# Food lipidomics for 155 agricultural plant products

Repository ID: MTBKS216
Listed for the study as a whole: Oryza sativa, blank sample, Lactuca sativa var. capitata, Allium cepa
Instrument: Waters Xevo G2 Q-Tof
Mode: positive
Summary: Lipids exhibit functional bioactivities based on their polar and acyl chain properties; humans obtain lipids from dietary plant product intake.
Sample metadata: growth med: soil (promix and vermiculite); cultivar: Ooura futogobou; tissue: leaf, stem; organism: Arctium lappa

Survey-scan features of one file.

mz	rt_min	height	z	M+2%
190.958	10.51	9.5e2	-	-
392.292	10.51	5.0e2	-	-
782.564	10.51	4.8e2	1	-
151.124	10.52	5.2e2	-	-
957.965	10.52	4.1e2	-	-
851.839	10.52	3.1e2	-	-
894.533	10.52	3.4e2	-	-
147.925	10.53	1.0e3	-	-
688.480	10.53	5.0e2	-	-
575.498	10.53	3.5e2	-	-
886.828	10.54	7.7e2	-	-
241.204	10.54	7.5e2	-	-
695.459	10.54	3.8e2	-	-
118.087	10.54	3.8e2	-	-
279.163	10.54	3.0e2	-	-
838.820	10.54	7.2e2	-	-
169.131	10.54	5.3e2	-	-
139.120	10.54	4.6e2	-	-
125.107	10.54	4.2e2	-	-
338.337	10.54	3.6e2	-	-
171.137	10.54	3.1e2	-	-
719.469	10.54	3.1e2	-	-
690.513	10.56	1.0e3	-	-
1126.044	10.56	7.7e2	-	-
712.509	10.56	4.3e2	-	-
673.476	10.56	2.8e2	-	-
850.824	10.56	3.8e2	-	-
207.161	10.56	3.5e2	-	-
958.941	10.56	3.0e2	-	-
129.062	10.57	3.1e2	-	-
714.505	10.57	8.3e2	-	-
149.928	10.57	7.7e2	-	-
1125.033	10.57	6.4e2	1	-
813.813	10.57	3.7e2	-	-
597.485	10.57	4.9e2	-	-
1459.374	10.57	3.7e2	-	-
871.559	10.58	9.2e2	-	-
392.282	10.58	5.2e2	-	-
128.109	10.58	4.5e2	-	-
190.960	10.58	8.0e2	-	-
188.961	10.58	6.1e2	-	-
872.589	10.58	6.0e2	-	-
688.494	10.59	6.0e2	1	-
715.512	10.59	4.7e2	-	-
894.548	10.59	4.3e2	-	-
199.171	10.59	3.8e2	-	-
155.115	10.59	2.8e2	-	-
410.386	10.60	1.3e3	-	-
1125.100	10.60	3.0e2	-	-
871.575	10.60	1.1e3	1	24
1125.055	10.60	7.0e2	-	-
907.518	10.60	4.9e2	-	-
241.203	10.60	4.6e2	-	-
716.509	10.60	4.1e2	-	-
149.026	10.61	7.4e2	-	-
338.345	10.61	2.9e2	-	-
1460.403	10.61	4.4e2	-	-
739.730	10.61	3.8e2	-	-
717.443	10.61	2.9e2	-	-
712.490	10.62	6.0e2	-	-
718.737	10.62	4.1e2	-	-
151.123	10.62	3.2e2	-	-
130.051	10.62	3.0e2	-	-
241.702	10.62	3.3e2	-	-
758.545	10.63	2.9e2	-	-
690.514	10.63	9.3e2	-	-
758.555	10.63	4.4e2	-	-
695.475	10.64	4.3e2	-	-
427.377	10.64	3.6e2	-	-
715.500	10.64	3.1e2	-	-
738.712	10.64	6.4e2	-	-
171.146	10.64	3.1e2	-	-
128.107	10.64	3.0e2	-	-
114.095	10.65	3.2e2	-	-
673.484	10.65	2.8e2	-	-
167.037	10.65	3.9e2	-	-
1127.037	10.65	3.3e2	-	-
893.524	10.66	8.4e2	-	-
536.434	10.66	5.4e2	-	-
913.885	10.66	5.5e2	1	-
813.811	10.66	3.8e2	-	-
780.548	10.66	3.6e2	-	-
111.092	10.66	3.6e2	-	-
779.733	10.67	4.5e2	-	-
721.757	10.67	6.8e2	-	-
695.464	10.67	6.3e2	-	-
125.109	10.67	4.3e2	-	-
129.106	10.67	3.9e2	-	-
673.492	10.67	3.1e2	-	-
118.088	10.67	2.8e2	-	-
188.959	10.67	9.1e2	-	-
392.286	10.67	4.1e2	-	-
894.545	10.67	3.4e2	-	-
688.501	10.67	3.4e2	-	-
912.879	10.68	1.1e3	-	-
1424.498	10.68	8.4e2	-	-
893.555	10.68	3.3e2	-	-
207.167	10.68	3.2e2	-	-
912.864	10.68	9.5e2	-	-
190.958	10.68	9.2e2	-	-
125.105	10.68	3.7e2	-	-
1127.046	10.69	6.6e2	-	-
410.367	10.69	4.0e2	-	-
410.382	10.69	1.3e3	-	-
1217.915	10.69	3.0e2	-	-
1442.444	10.70	6.2e2	1	24
892.512	10.70	3.6e2	-	-
758.564	10.70	3.5e2	-	-
871.583	10.70	5.8e2	-	-
936.904	10.70	3.3e2	-	-
813.789	10.70	3.2e2	-	-
697.462	10.70	3.1e2	-	-
183.148	10.70	4.7e2	-	-
722.774	10.70	2.8e2	-	-
871.567	10.71	1.3e3	-	-
1441.423	10.71	5.8e2	-	-
1127.081	10.71	5.7e2	-	-
536.435	10.71	4.4e2	-	-
411.389	10.71	3.3e2	-	-
147.932	10.71	1.1e3	-	-
690.502	10.71	9.6e2	-	-
1423.498	10.71	3.7e2	-	-
279.159	10.71	3.1e2	-	-
761.793	10.72	5.6e2	-	-
893.537	10.72	5.0e2	-	-
915.554	10.72	4.9e2	-	-
1443.436	10.72	3.0e2	-	-
1127.059	10.72	8.2e2	-	-
872.576	10.72	7.1e2	-	-
338.342	10.72	3.5e2	-	-
714.507	10.73	1.1e3	-	-
691.511	10.73	6.1e2	-	-
716.518	10.73	3.3e2	-	-
190.957	10.74	8.2e2	-	-
782.566	10.74	3.1e2	-	-
391.283	10.74	1.4e3	-	-
1128.066	10.74	9.7e2	-	-
690.511	10.74	9.6e2	-	-
139.125	10.75	4.9e2	-	-
338.337	10.75	3.4e2	-	-
937.872	10.75	3.1e2	-	-
125.113	10.75	3.3e2	-	-
663.621	10.76	4.5e2	-	-
714.526	10.76	3.7e2	-	-
207.157	10.76	3.3e2	-	-
688.494	10.76	3.2e2	-	-
871.561	10.76	8.1e2	-	-
872.587	10.76	6.6e2	-	-
209.080	10.76	4.1e2	-	-
878.859	10.76	3.3e2	-	-
442.467	10.77	8.4e2	-	-
128.108	10.77	3.2e2	-	-
410.387	10.77	8.0e2	-	-
716.522	10.78	4.4e2	-	-
190.963	10.78	4.5e2	-	-
169.137	10.79	6.1e2	-	-
338.333	10.79	5.0e2	-	-
712.481	10.79	4.9e2	-	-
199.169	10.79	2.8e2	-	-
536.442	10.80	6.6e2	-	-
536.433	10.80	5.9e2	-	-
691.511	10.80	5.0e2	-	-
129.105	10.80	4.8e2	-	-
758.578	10.80	4.1e2	-	-
183.152	10.80	3.2e2	-	-
391.287	10.81	1.2e3	-	-
190.959	10.81	7.9e2	-	-
712.496	10.81	5.6e2	-	-
155.119	10.81	3.5e2	-	-
871.572	10.82	9.5e2	-	-
537.440	10.82	3.3e2	-	-
170.131	10.83	9.8e2	-	-
691.522	10.83	4.9e2	-	-
149.932	10.84	1.2e3	-	-
118.087	10.84	2.9e2	-	-
867.802	10.84	2.9e2	-	-
719.451	10.84	2.9e2	1	-
391.282	10.84	1.3e3	-	-
131.105	10.84	3.7e2	-	-
536.436	10.85	7.0e2	-	-
167.035	10.85	4.3e2	-	-
780.554	10.85	3.1e2	-	-
888.877	10.85	2.8e2	-	-
904.884	10.85	6.1e2	-	-
903.898	10.85	4.2e2	1	-
1300.150	10.85	3.1e2	-	-
872.565	10.86	7.2e2	-	-
759.572	10.86	3.9e2	-	-
782.570	10.86	3.4e2	-	-
920.874	10.86	3.3e2	-	-
695.467	10.86	4.3e2	1	-
575.508	10.86	4.1e2	-	-
872.589	10.87	5.3e2	-	-
691.506	10.87	5.2e2	-	-
905.899	10.87	3.8e2	-	-
758.574	10.87	3.7e2	-	-
129.103	10.88	3.8e2	-	-
427.383	10.88	3.8e2	-	-
903.853	10.89	3.1e2	-	-
149.019	10.89	1.1e3	-	-
894.542	10.89	3.2e2	-	-
409.391	10.90	1.0e3	-	-
190.957	10.90	7.4e2	-	-
575.500	10.90	3.4e2	-	-
391.287	10.90	1.2e3	1	-
392.285	10.90	6.4e2	-	-
128.109	10.90	4.0e2	-	-
129.107	10.90	2.9e2	-	-
169.134	10.90	6.6e2	-	-
111.091	10.90	6.3e2	-	-
712.488	10.90	5.0e2	-	-
279.159	10.91	6.6e2	-	-
147.938	10.91	3.6e2	-	-
171.149	10.91	3.2e2	-	-
149.024	10.91	8.8e2	-	-
695.462	10.92	4.8e2	-	-
828.832	10.92	3.7e2	-	-
338.350	10.92	3.3e2	-	-
892.517	10.93	4.5e2	-	-
714.505	10.94	1.0e3	-	-
872.577	10.94	6.3e2	-	-
688.496	10.94	6.0e2	-	-
961.909	10.94	3.2e2	-	-
914.850	10.95	1.4e3	-	-
170.129	10.95	8.0e2	-	-
915.868	10.95	1.2e3	-	-
190.959	10.96	7.7e2	-	-
391.284	10.96	1.3e3	-	-
207.157	10.97	3.1e2	-	-
139.125	10.97	3.0e2	-	-
893.547	10.97	6.9e2	-	-
338.348	10.97	5.2e2	-	-
916.872	10.97	4.7e2	-	-
915.847	10.98	9.5e2	-	-
914.880	10.98	8.9e2	-	-
188.958	10.98	8.5e2	-	-
409.388	10.98	7.2e2	-	-
691.518	10.98	5.6e2	-	-
125.107	10.98	4.3e2	-	-
128.109	10.98	3.6e2	-	-
716.495	10.98	3.1e2	-	-
715.506	10.99	5.4e2	-	-
427.370	10.99	3.4e2	-	-
183.153	10.99	3.0e2	-	-
893.532	10.99	7.4e2	-	-
137.107	10.99	3.1e2	-	-
914.870	11.00	8.4e2	-	-
714.501	11.00	7.6e2	-	-
690.515	11.00	5.3e2	-	-
716.529	11.01	3.4e2	-	-
190.957	11.01	6.7e2	-	-
719.436	11.01	5.8e2	-	-
392.287	11.01	4.7e2	-	-
689.480	11.01	3.9e2	-	-
873.568	11.01	3.2e2	-	-
156.140	11.01	2.9e2	-	-
716.512	11.02	3.1e2	-	-
871.568	11.02	8.7e2	-	-
207.161	11.02	7.9e2	-	-
914.867	11.02	6.4e2	-	-
183.148	11.03	5.1e2	-	-
234.055	11.03	3.3e2	-	-
241.203	11.03	5.0e2	-	-
190.960	11.04	7.3e2	-	-
714.514	11.04	5.6e2	-	-
129.104	11.04	3.6e2	-	-
427.379	11.04	3.3e2	-	-
171.150	11.04	3.5e2	-	-
690.507	11.05	6.9e2	-	-
872.570	11.05	6.6e2	-	-
894.534	11.05	6.5e2	-	-
688.484	11.05	3.8e2	-	-
207.157	11.05	3.4e2	-	-
536.452	11.05	5.8e2	-	-
338.340	11.05	3.0e2	-	-
111.091	11.05	3.4e2	-	-
118.089	11.05	3.4e2	-	-
149.027	11.06	8.7e2	-	-
167.032	11.06	4.2e2	-	-
715.518	11.06	3.6e2	-	-
691.519	11.06	2.9e2	-	-
125.103	11.08	3.7e2	-	-
183.153	11.08	2.9e2	-	-
758.571	11.09	4.6e2	-	-
716.526	11.09	3.1e2	-	-
261.146	11.09	3.0e2	-	-
149.933	11.09	1.1e3	-	-
782.556	11.09	4.1e2	-	-
713.497	11.09	3.7e2	-	-
149.023	11.10	8.2e2	-	-
536.441	11.10	4.8e2	-	-
871.564	11.10	7.1e2	-	-
892.536	11.10	3.1e2	-	-
188.961	11.11	8.9e2	-	-
758.551	11.11	3.6e2	-	-
129.103	11.12	3.6e2	-	-
125.107	11.12	5.5e2	-	-
759.565	11.12	4.7e2	-	-
691.498	11.12	4.0e2	-	-
716.507	11.12	3.2e2	-	-
715.506	11.12	3.9e2	-	-
128.109	11.12	3.0e2	-	-
169.134	11.13	6.6e2	-	-
167.038	11.14	4.5e2	-	-
171.148	11.14	3.4e2	-	-
170.128	11.14	1.0e3	-	-
894.546	11.14	4.3e2	-	-
873.564	11.15	3.0e2	-	-
169.136	11.16	6.5e2	-	-
841.814	11.16	3.8e2	-	-
111.094	11.16	3.0e2	-	-
871.566	11.17	7.1e2	-	-
118.088	11.17	3.0e2	-	-
895.549	11.18	5.0e2	-	-
690.502	11.18	8.0e2	-	-
871.555	11.18	7.9e2	-	-
151.124	11.18	3.1e2	-	-
279.155	11.18	3.5e2	-	-
155.119	11.18	3.0e2	-	-
147.932	11.19	1.1e3	-	-
410.386	11.19	4.4e2	-	-
715.510	11.19	4.4e2	-	-
782.566	11.19	4.0e2	-	-
688.499	11.19	3.1e2	-	-
339.348	11.19	2.8e2	-	-
872.570	11.19	5.3e2	-	-
125.109	11.20	4.1e2	-	-
713.485	11.20	2.8e2	-	-
758.577	11.21	4.0e2	-	-
697.457	11.21	3.8e2	-	-
691.516	11.21	4.0e2	-	-
716.499	11.21	3.1e2	-	-
139.123	11.22	3.3e2	-	-
410.391	11.22	6.3e2	-	-
893.530	11.22	4.8e2	-	-
782.543	11.22	3.1e2	-	-
190.959	11.22	7.9e2	-	-
695.458	11.22	4.5e2	-	-
920.871	11.23	3.8e2	-	-
427.372	11.23	3.1e2	-	-
713.508	11.23	2.9e2	-	-
841.846	11.24	3.1e2	-	-
871.573	11.24	1.2e3	-	-
766.729	11.24	3.8e2	-	-
470.495	11.25	4.4e2	-	-
167.037	11.25	3.9e2	-	-
536.432	11.25	3.7e2	-	-
118.082	11.25	3.4e2	-	-
712.478	11.25	6.2e2	-	-
188.964	11.25	5.7e2	-	-
920.882	11.25	3.8e2	-	-
759.583	11.26	4.3e2	-	-
199.172	11.26	3.8e2	-	-
690.501	11.26	1.3e3	-	-
688.501	11.26	4.5e2	-	-
872.559	11.27	6.0e2	-	-
170.130	11.27	1.2e3	-	-
410.385	11.27	9.0e2	-	-
471.490	11.27	5.7e2	-	-
714.502	11.28	9.8e2	-	-
1193.115	11.28	4.3e2	-	-
241.210	11.28	2.9e2	-	-
1261.125	11.28	4.8e2	-	-
892.535	11.28	3.2e2	-	-
149.024	11.29	9.3e2	-	-
713.498	11.29	6.8e2	-	-
169.137	11.29	5.9e2	-	-
1497.522	11.29	2.8e2	-	-
871.561	11.30	1.1e3	-	-
118.086	11.30	5.6e2	-	-
169.134	11.30	5.5e2	-	-
691.512	11.30	5.4e2	-	-
171.150	11.30	4.0e2	-	-
748.788	11.30	1.2e3	1	-
188.959	11.30	1.0e3	-	-
790.819	11.30	3.6e2	-	-
808.793	11.30	3.6e2	-	-
894.534	11.31	5.0e2	-	-
207.156	11.31	4.7e2	-	-
1497.487	11.31	4.5e2	-	-
279.162	11.31	5.5e2	-	-
716.525	11.31	4.1e2	-	-
1262.121	11.31	3.7e2	1	-
872.584	11.32	6.8e2	-	-
782.566	11.32	4.1e2	-	-
129.104	11.32	3.7e2	-	-
688.486	11.32	3.3e2	-	-
766.736	11.32	5.3e2	-	-
241.205	11.32	3.1e2	-	-
410.385	11.33	7.4e2	-	-
536.432	11.33	5.1e2	-	-
716.506	11.33	3.6e2	-	-
713.489	11.33	4.4e2	-	-
155.115	11.33	2.9e2	-	-
695.455	11.34	5.1e2	-	-
1093.302	11.34	3.2e2	-	-
167.039	11.34	3.1e2	-	-
780.555	11.34	2.8e2	-	-
241.200	11.34	3.2e2	-	-
139.124	11.34	2.8e2	-	-
